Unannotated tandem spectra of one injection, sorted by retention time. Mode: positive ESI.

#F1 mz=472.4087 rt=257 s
472.4090 <100>; 59.0628 <92>;
352.2500 <55>; 437.4008 <49>;
352.2579 <33>; 87.0484 <5>

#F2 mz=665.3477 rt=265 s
665.3486 <100>; 133.0668 <17>;
279.1158 <15>; 307.1246 <13>;
119.0825 <12>; 237.1585 <6>;
59.0628 <1>

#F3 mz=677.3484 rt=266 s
677.3532 <100>; 617.4274 <27>;
59.0601 <4>; 59.0652 <3>

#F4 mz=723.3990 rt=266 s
723.3954 <100>; 59.0614 <7>;
663.3727 <6>; 173.1535 <3>;
59.0531 <3>; 175.1351 <2>;
540.4058 <2>; 232.1999 <1>

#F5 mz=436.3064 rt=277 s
436.3108 <100>; 376.2916 <53>;
394.2965 <25>; 419.3111 <7>;
374.2794 <6>; 149.0255 <5>;
419.1687 <4>; 98.9780 <3>;
418.1712 <2>; 388.2639 <2>;
374.2653 <2>; 293.1695 <2>;
278.2256 <2>; 276.1790 <2>

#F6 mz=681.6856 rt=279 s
344.3491 <100>; 681.6814 <25>;
621.2968 <3>

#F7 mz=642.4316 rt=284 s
625.4130 <100>; 642.4349 <50>;
625.3228 <30>; 505.3477 <25>;
119.0860 <17>; 385.2938 <17>;
487.3371 <9>; 239.2391 <6>;
512.1926 <4>; 369.2202 <4>;
509.1798 <4>; 569.2550 <4>;
491.3458 <3>; 357.2578 <3>

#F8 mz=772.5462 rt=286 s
772.5456 <100>; 621.3085 <21>;
184.0736 <13>; 638.3292 <6>;
509.1792 <6>; 565.2522 <3>;
453.1203 <2>; 223.0535 <1>;
643.2821 <1>; 737.4874 <1>;
703.2881 <1>; 279.1158 <1>;
433.1485 <1>; 741.8112 <1>

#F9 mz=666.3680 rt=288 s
666.3662 <100>; 621.3085 <97>;
509.1827 <11>; 565.2465 <8>;
453.1216 <3>; 433.1523 <2>;
335.1768 <2>

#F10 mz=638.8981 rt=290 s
621.3069 <100>; 509.1834 <73>;
565.2464 <51>; 622.3157 <31>;
453.1223 <25>; 335.1767 <16>;
279.1140 <15>; 223.0514 <15>;
271.2052 <11>; 510.1863 <6>;
566.2498 <6>; 397.0598 <5>;
215.1428 <4>; 433.1531 <3>

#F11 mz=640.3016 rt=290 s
623.3134 <100>; 511.1901 <26>;
567.2535 <26>; 510.1882 <17>;
622.3123 <12>; 566.2498 <8>;
455.1278 <6>; 454.1248 <5>;
336.1796 <4>; 280.1169 <3>;
509.1836 <3>; 337.1826 <3>;
223.0513 <3>; 279.1140 <3>

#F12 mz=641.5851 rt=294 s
624.3173 <100>; 512.1915 <14>;
568.2540 <13>; 511.1892 <9>;
567.2520 <4>; 455.1267 <3>;
623.3140 <3>; 456.1302 <3>;
510.1865 <2>

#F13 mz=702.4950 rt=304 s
702.5026 <100>; 184.0731 <29>;
355.0691 <11>; 371.1012 <11>;
643.2875 <7>; 445.1198 <7>;
644.2973 <6>; 341.0177 <4>;
223.0634 <3>; 429.0929 <3>;
667.1791 <3>; 281.0529 <3>;
297.0829 <3>; 266.9986 <2>

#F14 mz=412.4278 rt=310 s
59.0620 <100>; 395.2650 <64>;
412.4273 <41>; 395.3848 <41>;
292.9998 <39>; 395.3623 <26>;
352.0472 <18>; 292.0324 <16>;
87.0440 <12>; 100.1103 <11>;
232.9770 <9>; 232.9880 <9>;
218.0190 <8>; 195.0380 <8>

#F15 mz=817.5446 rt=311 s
817.5468 <100>; 688.3974 <52>;
632.3292 <24>; 744.4603 <17>;
219.1735 <17>; 576.2667 <13>;
800.5209 <10>; 470.2271 <6>;
163.1115 <6>; 526.2928 <5>;
582.3512 <4>; 757.5366 <3>;
364.1865 <3>; 179.1053 <3>

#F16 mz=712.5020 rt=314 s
712.5074 <100>; 695.4969 <13>;
59.0635 <6>; 653.4495 <4>;
695.4012 <1>

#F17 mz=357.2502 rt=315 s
357.2481 <100>; 340.3477 <41>;
348.2453 <39>; 162.9488 <35>;
236.2365 <10>; 104.1133 <9>;
180.9569 <9>; 340.3618 <6>;
222.0212 <5>; 59.0620 <4>;
59.0704 <3>; 118.9228 <2>

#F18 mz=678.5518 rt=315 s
678.5516 <100>; 184.0727 <23>;
185.0761 <11>; 186.0760 <8>;
124.9983 <1>; 660.5570 <1>;
187.0781 <1>; 675.5610 <1>

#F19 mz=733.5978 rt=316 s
675.5447 <100>; 733.5928 <20>;
184.0729 <17>; 657.5269 <3>

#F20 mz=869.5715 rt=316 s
675.5435 <100>; 869.5714 <21>;
184.0731 <19>

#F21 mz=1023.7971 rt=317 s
1023.7982 <100>; 675.5404 <62>;
697.5244 <46>; 697.5471 <14>;
184.0737 <11>; 698.5261 <4>;
676.5489 <4>; 599.5077 <3>;
519.4954 <3>; 682.5365 <2>

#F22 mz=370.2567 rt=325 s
370.2596 <100>; 361.2518 <24>;
162.9473 <19>; 262.2516 <11>;
180.9567 <10>; 118.9205 <5>;
86.0977 <4>; 184.0760 <4>;
100.1157 <4>; 355.2531 <4>;
353.3587 <4>; 353.3263 <3>;
242.1368 <2>; 239.1440 <2>

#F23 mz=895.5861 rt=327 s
701.5591 <100>; 895.5897 <18>;
184.0732 <16>

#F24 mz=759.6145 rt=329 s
701.5585 <100>; 184.0726 <27>;
699.5335 <6>

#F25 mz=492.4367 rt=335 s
492.4410 <100>; 429.3762 <95>;
475.2935 <75>; 447.3514 <53>;
419.2363 <52>; 307.1049 <22>;
251.0515 <21>; 363.1667 <20>;
166.0912 <10>; 165.0868 <10>;
363.1776 <10>; 95.0891 <5>;
165.1014 <5>; 289.1818 <4>

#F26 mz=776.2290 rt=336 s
776.2329 <100>; 371.0995 <42>;
355.0706 <37>; 429.0879 <23>;
445.1183 <19>; 341.0183 <14>;
503.1057 <12>; 281.0508 <12>;
184.0735 <8>; 741.2039 <8>;
741.1832 <7>; 297.0810 <6>;
223.0617 <5>; 266.9995 <5>

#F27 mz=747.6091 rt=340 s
689.5597 <100>; 747.6005 <69>;
184.0728 <38>; 729.5832 <2>

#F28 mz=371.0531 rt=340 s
371.0576 <100>; 195.0366 <91>;
329.0095 <34>; 116.9674 <30>;
310.9947 <22>; 59.0642 <13>;
293.0019 <11>; 353.0373 <11>;
118.9854 <7>; 184.8542 <7>;
114.9492 <6>; 104.9667 <6>;
152.9907 <6>; 268.9576 <6>

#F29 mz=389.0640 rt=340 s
195.0363 <100>; 116.9678 <21>;
371.0551 <21>; 389.0650 <7>;
134.9775 <4>; 152.9894 <2>

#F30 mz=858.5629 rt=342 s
858.5723 <100>; 219.1751 <36>;
203.1472 <10>; 776.5183 <6>;
776.5474 <4>; 74.1001 <3>;
580.5444 <3>; 75.0558 <2>;
237.0901 <2>; 184.0734 <2>;
59.0618 <1>; 855.7985 <1>;
188.1223 <1>; 713.5100 <1>

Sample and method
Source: Homo sapiens
Run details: method: positive mode; time: baseline; treatment: before aromatase inhibitor therapy; material: serum; clinical group: no significant arthralgia, stayed on therapy
Data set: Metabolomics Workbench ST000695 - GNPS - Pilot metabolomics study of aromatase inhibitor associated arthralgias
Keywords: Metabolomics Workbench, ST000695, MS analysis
